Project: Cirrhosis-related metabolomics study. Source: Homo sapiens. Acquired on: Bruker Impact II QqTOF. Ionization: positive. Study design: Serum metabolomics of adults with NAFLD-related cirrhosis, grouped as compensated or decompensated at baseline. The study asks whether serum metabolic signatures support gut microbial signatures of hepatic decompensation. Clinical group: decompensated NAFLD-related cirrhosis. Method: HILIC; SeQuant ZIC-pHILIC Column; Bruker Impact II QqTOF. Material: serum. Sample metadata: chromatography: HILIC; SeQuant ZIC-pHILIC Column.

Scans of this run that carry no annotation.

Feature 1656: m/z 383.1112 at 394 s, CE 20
189.067 49
207.077 100

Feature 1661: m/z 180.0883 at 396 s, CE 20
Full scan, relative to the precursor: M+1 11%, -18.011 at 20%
180.088 100

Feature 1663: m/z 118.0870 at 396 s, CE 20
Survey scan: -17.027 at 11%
102.055 63
103.063 100

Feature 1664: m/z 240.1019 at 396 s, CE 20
120.066 9
240.101 100

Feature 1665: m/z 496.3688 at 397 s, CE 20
86.096 4
104.107 75
105.110 4
184.074 100
185.077 6
478.329 6
494.325 4

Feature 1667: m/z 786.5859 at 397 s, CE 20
184.073 100
783.574 19
784.586 57

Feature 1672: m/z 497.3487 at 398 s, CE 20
86.096 4
104.107 75
105.110 4
184.074 100
185.077 6
258.110 2
478.330 7
479.333 2
497.343 36

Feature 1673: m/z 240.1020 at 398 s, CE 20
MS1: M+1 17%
120.066 8
240.102 100

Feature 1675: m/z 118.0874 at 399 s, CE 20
72.080 97
103.063 100

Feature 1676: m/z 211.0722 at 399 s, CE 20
165.066 100
211.072 57

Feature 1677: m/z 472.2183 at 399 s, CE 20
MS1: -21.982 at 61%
115.075 44
149.025 38
165.091 100
257.115 46
279.158 95
472.220 45

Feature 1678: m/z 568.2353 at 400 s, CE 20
104.107 32
180.088 78
184.073 31
312.130 100
313.132 13

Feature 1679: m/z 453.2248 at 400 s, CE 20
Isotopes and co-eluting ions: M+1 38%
328.211 18
337.272 21
339.290 21
453.226 100

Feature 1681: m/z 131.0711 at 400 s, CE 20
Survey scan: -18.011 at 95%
73.065 100

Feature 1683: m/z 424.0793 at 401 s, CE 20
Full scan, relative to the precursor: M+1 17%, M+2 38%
302.021 83
304.019 32
320.032 13
424.080 100

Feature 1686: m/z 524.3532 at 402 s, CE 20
86.097 5
104.107 82
105.111 7
184.074 100
185.077 7
258.109 3
504.346 3
506.361 3
521.343 3
522.356 93

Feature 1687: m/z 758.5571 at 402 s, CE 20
184.074 100
185.076 7
756.548 5

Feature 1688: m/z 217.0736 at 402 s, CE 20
84.081 100
89.039 55
171.067 81
172.098 91
200.093 54

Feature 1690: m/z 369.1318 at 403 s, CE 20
130.065 100
306.096 33
334.092 60

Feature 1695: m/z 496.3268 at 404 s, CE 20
86.096 4
104.107 73
105.111 4
184.074 100
185.077 6
258.110 2
313.273 2
478.331 7
494.326 3

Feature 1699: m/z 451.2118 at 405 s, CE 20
116.071 53
155.011 59
337.272 41
414.297 66
451.212 100

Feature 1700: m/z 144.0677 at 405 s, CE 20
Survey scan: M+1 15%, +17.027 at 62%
98.060 100
142.062 57

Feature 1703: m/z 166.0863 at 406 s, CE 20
107.074 63
166.087 100

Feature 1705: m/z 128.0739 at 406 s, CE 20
73.065 100

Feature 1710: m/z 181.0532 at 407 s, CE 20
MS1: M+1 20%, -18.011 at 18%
69.033 100

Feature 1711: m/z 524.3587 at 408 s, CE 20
86.096 4
104.107 86
105.111 6
125.000 2
184.074 100
185.078 7
186.078 2
258.110 2
504.345 5
506.361 4
521.345 4
522.355 89

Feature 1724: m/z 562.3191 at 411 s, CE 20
315.234 100

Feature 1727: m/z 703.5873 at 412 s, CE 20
184.074 100
185.076 4
683.938 3
701.560 12

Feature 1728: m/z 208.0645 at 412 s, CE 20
98.060 100
144.067 84
165.067 85

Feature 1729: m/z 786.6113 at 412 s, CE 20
184.074 100
783.576 11
784.583 73

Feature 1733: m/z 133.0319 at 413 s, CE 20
73.065 100

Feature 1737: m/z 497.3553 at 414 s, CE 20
86.096 5
104.107 77
105.111 5
184.074 100
185.077 5
258.109 2
313.273 2
478.331 6
479.335 2

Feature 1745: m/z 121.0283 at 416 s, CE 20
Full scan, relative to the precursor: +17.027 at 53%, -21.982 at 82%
120.065 100

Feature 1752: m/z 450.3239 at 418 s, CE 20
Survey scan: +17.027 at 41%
337.274 100
414.298 66

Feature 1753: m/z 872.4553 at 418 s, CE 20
496.340 100
497.345 27
520.342 11

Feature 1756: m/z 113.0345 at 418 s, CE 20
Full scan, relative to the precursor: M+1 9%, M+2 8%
96.008 76
113.036 100

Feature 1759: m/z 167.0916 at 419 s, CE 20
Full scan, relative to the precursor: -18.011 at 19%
107.073 100
167.092 63

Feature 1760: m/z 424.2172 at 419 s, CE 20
149.133 65
150.078 29
167.144 21
177.128 12
195.138 50
213.149 26
231.159 63
295.114 23
302.020 100
303.023 16
304.019 33

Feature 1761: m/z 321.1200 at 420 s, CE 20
213.077 100
321.119 64

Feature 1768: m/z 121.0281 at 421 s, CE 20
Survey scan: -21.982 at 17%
120.065 100
121.029 90

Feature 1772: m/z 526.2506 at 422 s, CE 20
104.107 42
105.110 3
141.018 4
159.029 3
177.040 2
184.073 49
185.077 4
353.070 2
506.361 5
523.360 5
524.372 100

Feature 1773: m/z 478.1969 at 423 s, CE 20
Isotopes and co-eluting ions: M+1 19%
104.107 59
137.047 28
184.074 29
249.111 41
267.123 100
285.134 33

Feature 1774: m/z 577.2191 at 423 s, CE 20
137.046 100

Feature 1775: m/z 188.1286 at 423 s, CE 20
140.108 100

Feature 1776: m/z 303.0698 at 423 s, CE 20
113.035 100
113.060 9
127.040 40

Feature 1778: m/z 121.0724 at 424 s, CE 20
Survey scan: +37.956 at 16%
65.038 100

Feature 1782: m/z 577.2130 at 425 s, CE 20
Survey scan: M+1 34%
137.046 100
138.050 9
577.210 10

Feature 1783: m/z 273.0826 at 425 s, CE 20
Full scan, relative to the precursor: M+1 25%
137.046 100
138.049 6
139.051 4

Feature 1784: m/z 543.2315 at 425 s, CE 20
104.108 70
137.047 100
184.073 45

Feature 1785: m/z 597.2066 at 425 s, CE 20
137.046 100

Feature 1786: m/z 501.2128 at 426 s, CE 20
137.046 49
151.076 65
184.074 51
265.144 90
498.347 100
499.347 76

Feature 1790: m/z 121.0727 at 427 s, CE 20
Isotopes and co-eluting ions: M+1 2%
121.030 100

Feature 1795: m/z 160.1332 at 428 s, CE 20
160.134 100

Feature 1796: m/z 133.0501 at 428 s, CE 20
73.065 100

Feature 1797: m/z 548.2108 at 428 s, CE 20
104.107 47
137.047 55
184.073 95
233.153 81
546.356 100
548.218 100

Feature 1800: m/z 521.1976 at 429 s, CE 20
86.097 4
104.107 86
105.111 4
184.074 100
185.078 3
258.110 3
267.124 3
502.331 5
504.348 3
506.364 2

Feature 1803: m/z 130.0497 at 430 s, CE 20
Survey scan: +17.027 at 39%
73.064 100

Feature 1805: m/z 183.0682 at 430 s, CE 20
101.060 64
140.109 100

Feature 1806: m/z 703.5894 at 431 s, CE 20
184.074 100
185.078 3
701.561 13

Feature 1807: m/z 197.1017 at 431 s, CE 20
94.039 4
110.036 5
119.036 3
121.029 28
122.032 4
137.047 100
138.050 6

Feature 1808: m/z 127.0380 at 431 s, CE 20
84.044 100

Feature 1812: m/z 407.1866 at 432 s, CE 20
151.076 100

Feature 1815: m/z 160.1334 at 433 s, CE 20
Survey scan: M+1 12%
76.039 44
160.134 100

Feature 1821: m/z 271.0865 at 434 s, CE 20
85.029 7
122.024 23
139.051 100
140.036 14

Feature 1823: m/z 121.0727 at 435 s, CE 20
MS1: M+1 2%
121.029 100

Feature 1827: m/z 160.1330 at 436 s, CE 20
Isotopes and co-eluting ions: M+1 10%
76.039 36
160.134 100

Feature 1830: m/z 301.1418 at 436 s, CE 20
127.040 100
134.060 17
151.087 48
283.129 14

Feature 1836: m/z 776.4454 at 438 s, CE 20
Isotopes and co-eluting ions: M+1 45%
496.339 100
497.345 30

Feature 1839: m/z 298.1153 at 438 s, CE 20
151.087 24
166.073 100

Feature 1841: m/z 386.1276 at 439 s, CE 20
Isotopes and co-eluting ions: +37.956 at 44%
116.107 75
306.170 100
386.126 86

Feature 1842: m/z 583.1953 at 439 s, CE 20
303.096 100

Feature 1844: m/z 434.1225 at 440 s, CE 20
198.058 100

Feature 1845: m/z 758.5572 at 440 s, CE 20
184.074 100
185.078 6

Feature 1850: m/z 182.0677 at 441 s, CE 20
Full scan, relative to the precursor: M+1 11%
167.045 40
182.068 100

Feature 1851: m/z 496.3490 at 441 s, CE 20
86.097 5
104.107 82
105.111 6
184.074 100
185.077 6
313.274 3
478.332 8
494.325 3

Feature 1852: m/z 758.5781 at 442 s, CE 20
184.073 84
758.569 100

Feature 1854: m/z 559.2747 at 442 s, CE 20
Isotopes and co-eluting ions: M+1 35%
130.049 29
281.113 100
282.117 20
329.211 16
347.223 21
365.233 16

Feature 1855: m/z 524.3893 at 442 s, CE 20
86.097 5
104.107 88
105.111 8
184.074 100
185.077 7
258.110 3
504.349 5
506.360 5
521.344 3
522.356 92

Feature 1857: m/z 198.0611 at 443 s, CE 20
86.035 80
128.047 63
181.073 100

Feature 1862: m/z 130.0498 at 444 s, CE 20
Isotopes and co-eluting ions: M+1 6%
84.044 100
130.050 11

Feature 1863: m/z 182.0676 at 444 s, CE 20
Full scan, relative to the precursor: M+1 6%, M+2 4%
112.050 15
167.044 38
182.068 100

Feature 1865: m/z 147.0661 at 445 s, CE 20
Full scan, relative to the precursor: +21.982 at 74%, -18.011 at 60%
72.081 100
84.045 83

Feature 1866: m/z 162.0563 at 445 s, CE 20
98.060 42
126.055 72
160.135 100

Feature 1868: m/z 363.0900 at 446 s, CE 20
151.039 19
169.051 71
187.062 100
363.093 26

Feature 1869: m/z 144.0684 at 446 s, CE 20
72.080 96
98.097 100

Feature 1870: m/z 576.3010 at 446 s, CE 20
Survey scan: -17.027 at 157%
576.305 100

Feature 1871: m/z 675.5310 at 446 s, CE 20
184.073 100

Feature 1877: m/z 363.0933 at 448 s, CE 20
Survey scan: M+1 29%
169.050 30
187.062 100
363.093 34

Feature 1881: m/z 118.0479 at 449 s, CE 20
72.080 100

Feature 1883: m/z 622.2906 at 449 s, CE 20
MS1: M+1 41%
429.231 62
622.291 100

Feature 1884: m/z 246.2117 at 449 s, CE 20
146.062 100
188.071 91
